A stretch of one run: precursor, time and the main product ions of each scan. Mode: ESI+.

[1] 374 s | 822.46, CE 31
• 523.50:61
• 549.49:100
• 551.53:19
• 577.47:49
• 805.66:7

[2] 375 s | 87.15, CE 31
• 55.08:100
• 57.12:8
• 69.09:53

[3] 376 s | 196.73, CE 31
• 85.15:6
• 137.17:15
• 150.16:6
• 151.11:12
• 152.15:13
• 153.00:27
• 154.12:23
• 155.18:5
• 161.18:6
• 163.99:100
• 165.05:25
• 166.15:5
• 167.06:40
• 168.10:12
• 169.09:10
• 178.08:38
• 179.06:52
• 180.18:5
• 183.00:5
• 196.98:4

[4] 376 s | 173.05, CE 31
• 140.04:6
• 140.98:100

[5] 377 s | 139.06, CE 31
• 107.06:59
• 121.05:100
• 125.00:11
• 139.09:12

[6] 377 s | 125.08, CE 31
• 93.16:11
• 107.03:100
• 125.08:10

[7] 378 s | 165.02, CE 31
• 117.99:7
• 132.01:32
• 133.00:100
• 133.94:19

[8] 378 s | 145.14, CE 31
• 85.14:31
• 99.09:25
• 100.99:5
• 127.03:100

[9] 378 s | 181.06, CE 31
• 133.17:44
• 134.15:64
• 135.13:16
• 148.97:100
• 162.07:5
• 163.08:6

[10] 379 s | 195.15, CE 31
• 58.21:5
• 89.21:9
• 95.25:8
• 109.99:5
• 122.10:5
• 124.26:5
• 133.14:12
• 134.15:11
• 135.13:29
• 135.96:9
• 137.15:25
• 139.06:6
• 140.15:4
• 146.92:4
• 148.17:20
• 149.14:21
• 150.11:40
• 151.06:48
• 152.14:54
• 153.14:10
• 154.13:38
• 160.06:6
• 162.01:84
• 163.07:50
• 164.08:57
• 165.00:45
• 166.02:100
• 167.11:19
• 168.16:29
• 176.14:50
• 177.10:40
• 178.08:68
• 179.19:10
• 180.09:16
• 181.02:11
• 183.50:5

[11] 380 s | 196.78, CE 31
• 163.94:100

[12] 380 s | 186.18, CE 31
• 97.26:5
• 110.07:87
• 111.10:6
• 114.11:6
• 123.13:14
• 125.08:8
• 126.07:28
• 127.01:5
• 129.09:5
• 138.19:5
• 139.10:15
• 140.14:24
• 141.03:23
• 142.05:10
• 143.05:20
• 144.14:4
• 145.13:6
• 148.93:8
• 150.50:5
• 151.22:10
• 153.29:18
• 153.95:100
• 154.99:15
• 156.12:9
• 157.07:27
• 158.04:14
• 158.99:9
• 167.07:86
• 168.09:48
• 169.04:99
• 170.02:17
• 171.91:8

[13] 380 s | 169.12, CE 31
• 107.08:8
• 109.14:5
• 123.20:16
• 132.03:5
• 136.34:7
• 137.00:98
• 140.26:7
• 141.11:29
• 150.22:18
• 151.08:100
• 152.07:6

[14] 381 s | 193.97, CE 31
• 121.08:6
• 135.11:6
• 147.04:41
• 148.01:12
• 149.08:69
• 150.11:8
• 151.04:11
• 155.95:4
• 161.11:28
• 161.92:100
• 163.04:7
• 164.01:6
• 165.06:31
• 166.14:16
• 167.00:4
• 175.05:33
• 176.16:14
• 178.77:6
• 179.91:4

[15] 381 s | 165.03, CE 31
• 118.03:14
• 131.98:66
• 133.02:100
• 133.95:36

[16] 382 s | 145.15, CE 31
• 85.11:18
• 99.11:27
• 127.05:100

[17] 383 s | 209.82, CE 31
• 139.04:10
• 162.98:10
• 163.98:8
• 167.10:10
• 177.88:100
• 179.98:6
• 181.97:5
• 191.04:6
• 192.09:7

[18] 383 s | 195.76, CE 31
• 163.97:100

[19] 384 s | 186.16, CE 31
• 103.98:5
• 110.19:80
• 111.22:8
• 123.22:11
• 125.18:7
• 126.18:17
• 138.28:7
• 139.13:20
• 140.08:18
• 141.08:14
• 142.06:6
• 143.04:20
• 144.22:5
• 149.23:8
• 151.22:8
• 153.25:14
• 153.93:95
• 154.97:9
• 156.07:4
• 157.12:25
• 158.06:13
• 159.07:10
• 167.05:100
• 168.12:48
• 169.03:73
• 170.10:31

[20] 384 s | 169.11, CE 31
• 107.20:8
• 123.15:16
• 137.00:41
• 140.27:5
• 141.12:25
• 150.20:19
• 151.09:100
• 152.08:5

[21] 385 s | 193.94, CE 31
• 146.97:15
• 148.19:5
• 149.09:28
• 161.16:11
• 161.96:100
• 165.08:11
• 166.09:6
• 175.07:14
• 176.05:7
• 179.98:5

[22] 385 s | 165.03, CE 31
• 118.00:14
• 131.98:63
• 133.00:100
• 133.97:37
• 149.92:4

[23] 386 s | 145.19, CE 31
• 85.13:14
• 99.10:28
• 127.03:100

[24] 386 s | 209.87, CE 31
• 139.08:6
• 163.03:7
• 164.06:6
• 167.10:6
• 177.96:100

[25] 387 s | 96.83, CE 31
• 55.07:30
• 69.10:50
• 79.11:100

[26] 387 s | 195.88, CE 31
• 164.06:100

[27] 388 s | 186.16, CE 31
• 95.07:6
• 97.16:4
• 104.10:4
• 110.09:74
• 111.12:9
• 120.11:5
• 123.12:15
• 125.14:7
• 126.14:16
• 127.15:6
• 129.02:5
• 138.24:7
• 139.10:17
• 140.12:15
• 141.01:19
• 142.02:5
• 143.11:21
• 149.16:7
• 151.16:9
• 153.00:9
• 153.93:23
• 154.97:9
• 157.11:26
• 158.09:11
• 159.05:6
• 167.07:100
• 168.10:42
• 168.99:87
• 170.07:49

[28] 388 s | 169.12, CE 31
• 107.15:8
• 123.11:16
• 136.98:30
• 140.20:4
• 141.15:28
• 150.25:17
• 151.10:100

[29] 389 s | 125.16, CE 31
• 93.12:12
• 107.12:100
• 124.94:10

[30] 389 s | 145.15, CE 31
• 85.13:12
• 99.10:29
• 127.01:100

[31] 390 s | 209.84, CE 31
• 139.19:5
• 163.05:8
• 164.04:6
• 167.18:5
• 177.91:100
• 191.12:4

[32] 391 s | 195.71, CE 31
• 164.08:100

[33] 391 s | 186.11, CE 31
• 77.07:6
• 95.04:6
• 104.18:5
• 110.07:64
• 111.07:8
• 120.04:10
• 123.09:19
• 125.21:5
• 126.16:11
• 137.99:8
• 139.15:15
• 140.12:13
• 141.01:12
• 142.02:4
• 142.98:18
• 149.13:8
• 151.12:12
• 152.98:7
• 154.01:16
• 155.02:6
• 157.14:23
• 158.09:8
• 159.10:5
• 167.06:98
• 168.27:58
• 169.06:100
• 169.99:59

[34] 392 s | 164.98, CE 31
• 118.00:15
• 131.99:71
• 133.00:100
• 133.98:39

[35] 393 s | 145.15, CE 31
• 85.11:11
• 98.29:4
• 99.08:29
• 127.03:100

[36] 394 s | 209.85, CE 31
• 139.11:4
• 162.98:7
• 164.04:6
• 167.16:4
• 177.90:100

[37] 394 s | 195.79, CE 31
• 163.96:100

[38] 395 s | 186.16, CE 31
• 95.00:5
• 104.12:5
• 110.09:47
• 111.13:7
• 120.08:8
• 123.11:19
• 125.03:5
• 126.14:8
• 138.20:5
• 139.10:13
• 140.20:11
• 141.04:9
• 143.15:13
• 149.10:7
• 151.14:11
• 153.06:7
• 153.98:9
• 155.00:7
• 157.15:18
• 158.16:7
• 167.08:78
• 168.21:41
• 169.05:100
• 170.08:50

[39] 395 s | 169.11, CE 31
• 107.19:8
• 109.11:4
• 123.13:15
• 137.00:17
• 141.12:28
• 150.32:17
• 151.09:100

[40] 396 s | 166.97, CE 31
• 120.05:22
• 121.09:17
• 123.13:6
• 134.06:17
• 134.96:100
• 138.06:7
• 139.15:11
• 148.14:5
• 149.05:24

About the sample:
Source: Rattus norvegicus
Instrument: Thermo Q Exactive Orbitrap
Method: positive mode, reversed phase C18-PFP
Material: brain tissue
Run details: chromatography: Reversed phase; ACE Excel 2 C18-PFP (100 x 2.1mm, 2um)
Title: Cocaine administration and withdrawal
